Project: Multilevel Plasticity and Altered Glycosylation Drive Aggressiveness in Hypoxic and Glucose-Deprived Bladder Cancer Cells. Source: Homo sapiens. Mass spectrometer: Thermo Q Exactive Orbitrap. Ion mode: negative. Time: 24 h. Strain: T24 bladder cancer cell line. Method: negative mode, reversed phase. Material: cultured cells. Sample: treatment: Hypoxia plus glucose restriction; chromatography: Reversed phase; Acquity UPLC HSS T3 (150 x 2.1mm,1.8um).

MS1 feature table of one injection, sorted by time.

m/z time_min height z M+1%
377.2378 11.18 4.7e4 - -
169.9283 11.21 1.7e5 - -
122.9749 11.21 1.5e5 - -
134.9359 11.21 8.1e4 - -
195.0696 11.21 5.7e4 - -
197.0124 11.21 5.4e4 - -
817.5379 11.21 4.7e4 - -
136.9736 11.21 4.5e4 - -
592.3658 11.23 1.5e5 - -
113.0166 11.23 1.2e5 - -
299.2600 11.23 6.5e4 - -
108.9897 11.23 4.5e4 - -
365.1650 11.25 1.1e5 - -
146.9867 11.25 4.9e4 - -
93.0196 11.25 4.7e4 - -
122.0352 11.27 5.0e4 - -
113.9880 11.29 3.6e5 - -
125.8993 11.29 1.6e5 - -
118.0223 11.29 7.9e4 - -
128.9956 11.29 7.9e4 - -
151.0065 11.29 7.4e4 - -
393.2790 11.32 2.3e5 - -
403.3078 11.32 1.5e5 - -
129.9905 11.34 1.6e5 - -
114.9890 11.34 7.4e4 - -
141.9184 11.34 7.2e4 - -
297.9856 11.34 4.5e4 - -
313.0981 11.34 4.5e4 - -
167.9313 11.36 5.2e5 - -
162.9394 11.36 2.3e5 - -
84.9896 11.36 2.2e5 - -
134.8893 11.36 7.4e4 - -
245.8955 11.36 6.8e4 - -
146.9728 11.36 6.5e4 - -
273.0212 11.36 5.9e4 - -
185.0327 11.36 5.2e4 - -
136.9906 11.38 9.8e4 - -
145.0261 11.38 9.4e4 - -
765.5622 11.38 9.1e4 - -
112.9722 11.38 7.5e4 - -
339.2009 11.38 7.3e4 - -
146.9604 11.38 6.3e4 - -
275.1697 11.38 6.3e4 - -
321.1749 11.38 6.1e4 - -
293.1802 11.38 5.9e4 - -
817.5368 11.38 5.5e4 - -
248.8684 11.38 5.5e4 - -
279.1644 11.38 5.1e4 - -
162.9025 11.38 5.0e4 - -
252.9947 11.38 4.8e4 - -
175.9808 11.38 4.5e4 - -
226.9976 11.40 5.1e5 - -
84.9501 11.40 3.5e5 - -
794.5463 11.40 2.7e5 1 62
767.5221 11.40 1.5e5 - -
147.0306 11.40 1.4e5 - -
112.9780 11.40 1.3e5 - -
792.5339 11.40 1.2e5 - -
253.0761 11.40 9.8e4 - -
248.9977 11.40 9.3e4 - -
174.0418 11.40 8.2e4 - -
178.9770 11.40 8.2e4 - -
80.9157 11.40 7.8e4 - -
807.5522 11.40 7.8e4 - -
141.9141 11.40 7.7e4 - -
158.8705 11.40 7.0e4 - -
165.0410 11.40 6.4e4 - -
202.9517 11.40 6.2e4 - -
164.9858 11.40 5.3e4 - -
112.0143 11.40 5.0e4 - -
160.8678 11.40 5.0e4 - -
868.5567 11.40 4.9e4 - -
165.9347 11.40 4.7e4 - -
237.0806 11.40 4.6e4 - -
170.9965 11.40 4.3e4 - -
269.2494 11.42 1.9e5 - -
118.0082 11.42 1.1e5 - -
307.2654 11.42 1.0e5 - -
248.9854 11.42 9.1e4 - -
141.9277 11.42 7.0e4 - -
146.9556 11.42 6.6e4 - -
125.9204 11.42 6.1e4 - -
118.0105 11.42 6.1e4 - -
150.0013 11.42 4.7e4 - -
128.9958 11.45 6.9e4 - -
153.0221 11.45 4.5e4 - -
223.0649 11.47 4.9e4 - -
725.5148 11.47 4.2e4 - -
112.9808 11.49 1.0e5 - -
201.8498 11.49 1.0e5 - -
141.9170 11.49 8.4e4 - -
125.9230 11.49 6.0e4 - -
171.9001 11.49 5.7e4 - -
125.8993 11.51 1.4e5 - -
112.9918 11.51 1.3e5 - -
118.0225 11.51 1.2e5 - -
118.0109 11.51 1.2e5 - -
141.9325 11.51 1.1e5 - -
125.9362 11.51 7.9e4 - -
248.9560 11.51 6.3e4 - -
1034.6801 11.53 2.8e5 1 67
764.5588 11.53 1.9e5 - -
180.9890 11.53 1.1e5 - -
146.0349 11.53 8.8e4 - -
768.5229 11.53 7.1e4 - -
138.9699 11.53 4.5e4 - -
821.5694 11.56 6.3e5 - -
793.5381 11.56 4.5e5 - -
819.5540 11.56 3.5e5 1 62
145.9996 11.56 3.2e5 - -
346.8728 11.56 1.8e5 - -
279.1645 11.56 1.8e5 - -
98.9481 11.56 1.8e5 - -
165.9056 11.56 1.5e5 - -
766.5181 11.56 1.4e5 - -
107.9194 11.56 1.2e5 - -
188.0211 11.56 1.1e5 - -
100.9451 11.56 9.1e4 - -
867.5536 11.56 8.3e4 - -
791.5222 11.56 7.4e4 - -
78.9177 11.56 7.2e4 - -
753.5054 11.56 6.2e4 - -
779.5578 11.56 5.2e4 - -
845.5669 11.56 4.8e4 - -
123.0192 11.58 3.7e5 - -
163.9078 11.58 2.3e5 - -
145.9618 11.58 2.2e5 - -
161.0100 11.58 2.1e5 - -
85.0032 11.58 1.8e5 - -
223.9849 11.58 1.8e5 - -
348.8705 11.58 1.5e5 - -
125.8991 11.58 1.4e5 - -
107.0354 11.58 1.1e5 - -
796.5513 11.58 1.1e5 - -
117.9803 11.58 1.0e5 - -
177.0163 11.58 9.4e4 - -
137.9936 11.58 8.5e4 - -
101.9823 11.58 7.4e4 - -
248.8672 11.58 7.3e4 - -
119.0242 11.58 7.3e4 - -
102.9225 11.58 7.0e4 - -
156.9885 11.58 6.8e4 - -
125.8902 11.58 6.8e4 - -
167.0015 11.58 6.0e4 - -
217.8492 11.58 5.0e4 - -
485.2838 11.58 4.8e4 - -
159.0307 11.60 2.1e5 - -
191.8921 11.60 1.9e5 - -
133.0151 11.60 1.4e5 - -
114.9253 11.60 1.1e5 - -
176.0098 11.60 1.0e5 - -
137.9660 11.60 9.7e4 - -
244.9859 11.60 9.7e4 - -
212.0328 11.60 9.6e4 - -
182.8743 11.60 9.4e4 - -
97.9303 11.60 8.9e4 - -
371.8772 11.60 8.8e4 - -
188.9354 11.60 8.5e4 - -
195.9219 11.60 8.0e4 - -
173.0102 11.60 7.2e4 - -
202.0370 11.60 7.1e4 - -
125.9322 11.60 6.9e4 - -
128.9958 11.60 6.7e4 - -
188.0324 11.60 6.3e4 - -
157.0263 11.60 6.1e4 - -
203.0210 11.60 6.1e4 - -
148.0255 11.60 5.6e4 - -
294.9830 11.60 5.2e4 - -
239.8228 11.60 5.1e4 - -
137.9827 11.60 4.6e4 - -
107.0241 11.62 6.1e5 - -
123.9336 11.62 5.8e5 - -
136.9985 11.62 5.4e5 - -
112.9982 11.62 4.8e5 - -
133.9989 11.62 4.4e5 - -
160.0022 11.62 3.6e5 - -
132.0196 11.62 2.8e5 - -
162.9819 11.62 2.7e5 - -
222.8562 11.62 2.7e5 - -
176.0210 11.62 2.4e5 - -
369.8791 11.62 1.8e5 - -
224.8561 11.62 1.6e5 - -
197.9212 11.62 1.5e5 - -
249.9708 11.62 1.4e5 - -
168.9888 11.62 1.3e5 - -
223.8646 11.62 1.2e5 - -
151.0142 11.62 1.0e5 - -
152.0094 11.62 1.0e5 - -
186.9143 11.62 1.0e5 - -
160.0147 11.62 9.8e4 - -
101.9233 11.62 9.4e4 - -
115.9436 11.62 9.3e4 - -
255.8370 11.62 8.2e4 - -
161.0210 11.62 7.7e4 - -
207.9876 11.62 7.1e4 - -
163.0256 11.62 6.9e4 - -
215.9831 11.62 6.7e4 - -
195.0331 11.62 5.4e4 - -
208.0377 11.62 4.9e4 - -
105.9192 11.64 5.7e5 - -
236.9796 11.64 5.7e5 - -
149.9761 11.64 5.1e5 - -
117.0198 11.64 5.0e5 - -
126.9042 11.64 4.1e5 - -
119.0120 11.64 3.9e5 - -
100.9249 11.64 3.5e5 - -
85.9985 11.64 3.3e5 - -
174.9820 11.64 3.0e5 - -
141.0200 11.64 2.5e5 - -
131.0357 11.64 2.5e5 - -
144.0197 11.64 2.5e5 - -
103.9200 11.64 2.5e5 - -
211.9880 11.64 2.4e5 - -
196.0107 11.64 2.2e5 - -
124.9542 11.64 2.2e5 - -
218.9063 11.64 2.2e5 - -
118.9917 11.64 1.9e5 - -
136.0008 11.64 1.7e5 - -
184.0375 11.64 1.6e5 - -
131.9896 11.64 1.6e5 - -
206.9887 11.64 1.5e5 - -
158.9182 11.64 1.5e5 - -
213.9639 11.64 1.4e5 - -
183.0308 11.64 1.4e5 - -
186.9819 11.64 1.3e5 - -
291.9278 11.64 1.2e5 - -
197.0329 11.64 1.2e5 - -
336.9739 11.64 1.1e5 - -
208.9843 11.64 1.1e5 - -
180.0160 11.64 1.1e5 - -
110.9332 11.64 1.1e5 - -
158.9868 11.64 1.0e5 - -
160.9960 11.64 9.8e4 - -
131.0230 11.64 9.7e4 - -
107.9553 11.64 9.4e4 - -
151.0506 11.64 8.4e4 - -
135.0192 11.64 8.3e4 - -
155.0357 11.64 6.7e4 - -
194.9886 11.64 6.6e4 - -
235.0649 11.64 6.5e4 - -
168.0199 11.64 6.2e4 - -
172.0149 11.64 6.0e4 - -
155.9236 11.64 6.0e4 - -
233.0332 11.64 5.9e4 - -
218.9862 11.64 5.6e4 - -
373.0973 11.64 5.6e4 - -
102.0087 11.64 5.4e4 - -
179.0359 11.64 4.8e4 - -
227.0829 11.66 6.6e5 1 16
121.0035 11.66 5.4e5 - -
251.0964 11.66 4.5e5 - -
146.0041 11.66 3.9e5 - -
146.0054 11.66 3.8e5 - -
110.9991 11.66 3.1e5 - -
170.0103 11.66 2.9e5 - -
236.0966 11.66 2.8e5 - -
268.0514 11.66 2.7e5 - -
200.0213 11.66 2.6e5 - -
822.5728 11.66 2.6e5 1 34
209.0853 11.66 2.3e5 - -
186.0167 11.66 2.3e5 - -
123.9729 11.66 2.2e5 - -
252.0732 11.66 2.1e5 - -
847.5853 11.66 2.0e5 1 58
146.0279 11.66 1.6e5 - -
94.9798 11.66 1.5e5 - -
223.1013 11.66 1.5e5 - -
202.9773 11.66 1.5e5 - -
199.8496 11.66 1.3e5 - -
183.0421 11.66 1.3e5 - -
274.9768 11.66 1.3e5 - -
276.9948 11.66 1.1e5 - -
116.0246 11.66 1.1e5 - -
219.9841 11.66 1.1e5 - -
119.0009 11.66 1.1e5 - -
112.9538 11.66 9.4e4 - -
175.0259 11.66 9.3e4 - -
323.1544 11.66 9.3e4 - -
110.9748 11.66 8.8e4 - -
194.0219 11.66 8.8e4 - -
147.9967 11.66 8.5e4 - -
230.9868 11.66 8.5e4 - -
197.0081 11.66 8.4e4 - -
101.9221 11.66 8.3e4 - -
189.0051 11.66 7.9e4 - -
237.1170 11.66 7.6e4 - -
251.0091 11.66 7.5e4 - -
779.5206 11.66 6.9e4 - -
252.9746 11.66 6.8e4 - -
192.0314 11.66 6.5e4 - -
163.0026 11.66 6.4e4 - -
154.9838 11.66 6.3e4 - -
199.0373 11.66 6.2e4 - -
185.0102 11.66 5.8e4 - -
119.9753 11.66 4.9e4 - -
258.9816 11.69 1.8e5 - -
347.9907 11.69 1.5e5 - -
158.9587 11.69 1.4e5 - -
426.9690 11.69 1.4e5 - -
121.0147 11.69 8.8e4 - -
194.0105 11.69 8.8e4 - -
337.1701 11.69 8.3e4 - -
184.0151 11.69 7.8e4 - -
281.9815 11.69 7.1e4 - -
252.0788 11.69 7.0e4 - -
131.9148 11.69 6.1e4 - -
101.9468 11.69 5.9e4 - -
117.9813 11.71 1.0e5 - -
110.0067 11.71 1.0e5 - -
358.9751 11.71 8.6e4 - -
191.0209 11.71 7.4e4 - -
209.0217 11.71 4.6e4 - -
351.1858 11.73 5.2e5 1 18
145.9637 11.73 2.5e5 - -
145.9910 11.73 9.7e4 - -
285.9929 11.73 6.9e4 - -
172.0262 11.73 6.6e4 - -
248.8706 11.73 6.6e4 - -
133.0011 11.73 5.5e4 - -
95.0006 11.73 5.0e4 - -
220.9626 11.75 2.2e5 - -
410.2384 11.75 2.1e5 - -
200.9547 11.75 1.5e5 - -
558.4504 11.75 1.1e5 - -
141.8779 11.75 8.8e4 - -
280.9835 11.75 7.8e4 - -
156.9908 11.75 6.8e4 - -
251.1330 11.75 6.3e4 - -
200.0326 11.75 5.2e4 - -
307.1560 11.77 3.7e5 1 19
386.2383 11.77 1.9e5 - -
295.2650 11.77 1.2e5 - -
293.1406 11.77 9.0e4 - -
249.1535 11.77 7.4e4 - -
129.0185 11.79 2.4e5 - -
125.8993 11.79 1.8e5 - -
128.9960 11.79 1.0e5 - -
134.8897 11.79 7.7e4 - -
136.8979 11.79 7.2e4 - -
164.9607 11.79 6.8e4 - -
80.9737 11.82 9.4e4 - -
134.8992 11.82 7.3e4 - -
118.0500 11.82 5.3e4 - -
165.9346 11.82 5.2e4 - -
889.5175 11.82 4.8e4 - -
209.0127 11.84 3.4e5 - -
115.0028 11.84 3.2e5 - -
168.9808 11.84 7.8e4 - -
160.9734 11.84 7.6e4 - -
134.9357 11.84 7.2e4 - -
153.8680 11.84 4.6e4 - -
267.1536 11.84 4.2e4 - -
216.8540 11.86 6.0e4 - -
337.2066 11.86 4.8e4 - -
321.1739 11.86 4.4e4 - -
113.9255 11.88 1.8e5 - -
180.9811 11.88 8.5e4 - -
335.1909 11.88 6.1e4 - -
163.9114 11.88 4.7e4 - -
579.3626 11.90 4.5e5 1 34
555.2747 11.90 3.1e5 1 35
194.9968 11.90 1.7e5 - -
531.2745 11.90 6.1e4 - -
182.9967 11.90 5.2e4 - -
337.1853 11.90 5.0e4 - -
297.1539 11.93 5.8e5 - -
421.2281 11.93 1.7e5 - -
128.9960 11.93 1.3e5 - -
557.2911 11.93 1.1e5 - -
116.9332 11.93 5.7e4 - -
1048.6961 11.95 4.3e5 1 60
235.9957 11.95 1.3e5 - -
160.9350 11.97 6.4e4 - -
313.0796 12.01 6.2e5 1 19
165.0405 12.01 5.2e5 - -
239.0602 12.01 2.3e5 - -
672.1522 12.01 1.6e5 - -
339.3279 12.01 8.3e4 - -
507.2746 12.01 6.7e4 - -
255.0105 12.01 6.6e4 - -
201.0165 12.01 5.1e4 - -
140.9798 12.03 2.6e5 - -
459.3285 12.03 2.0e5 - -
632.3975 12.03 1.1e5 - -
223.0286 12.03 8.5e4 - -
495.3048 12.03 7.3e4 - -
233.0333 12.03 5.0e4 - -
152.0347 12.03 4.3e4 - -
397.2278 12.06 5.5e5 1 24
522.3242 12.06 5.5e4 - -
117.9242 12.06 4.4e4 - -
441.2542 12.10 2.8e5 1 20
349.2066 12.10 2.7e5 - -
362.2383 12.10 1.0e5 - -
778.5611 12.10 6.0e4 1 70
116.9233 12.10 5.4e4 - -
199.1703 12.10 4.5e4 - -
101.9823 12.10 4.4e4 - -
367.3593 12.12 2.8e5 1 29
132.9911 12.12 2.3e5 - -
